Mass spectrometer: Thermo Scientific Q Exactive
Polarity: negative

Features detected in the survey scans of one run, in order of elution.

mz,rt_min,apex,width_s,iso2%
159.011,7.61,7.3e4,11,-
404.044,7.61,6.2e4,9,-
613.160,7.61,5.0e4,9,-
288.066,7.61,4.9e4,16,-
679.106,7.61,4.4e4,12,-
305.045,7.61,4.0e4,9,-
235.992,7.62,4.4e4,10,-
413.170,7.62,3.4e4,17,-
410.062,7.63,9.8e4,21,-
105.961,7.63,4.2e4,142,-
372.022,7.64,5.9e4,20,-
111.947,7.64,4.2e4,20,-
224.068,7.64,4.0e4,15,-
135.021,7.64,4.0e4,13,-
353.149,7.64,3.2e4,21,-
140.963,7.65,3.4e5,13,-
100.004,7.65,8.0e4,55,-
306.041,7.65,5.3e4,12,-
344.032,7.65,3.7e4,23,-
114.964,7.65,3.5e4,12,-
305.056,7.65,3.3e4,15,-
125.950,7.67,3.8e4,17,-
79.957,7.68,1.5e5,30,-
410.564,7.69,5.3e4,10,-
432.043,7.71,7.0e4,21,-
88.040,7.73,1.6e5,31,-
247.971,7.73,5.4e4,22,-
276.932,7.73,3.2e4,33,-
179.038,7.74,1.8e5,46,-
123.947,7.76,7.6e4,5,-
133.064,7.77,2.6e5,8,-
181.135,7.77,4.3e4,111,-
125.855,7.78,5.8e4,8,-
305.906,7.79,4.8e4,13,-
236.015,7.81,3.9e4,22,-
299.202,7.82,3.2e4,147,-
141.071,7.84,3.4e5,5,-
132.964,7.84,1.0e5,8,-
148.906,7.86,3.4e5,60,-
123.858,7.86,8.6e4,12,-
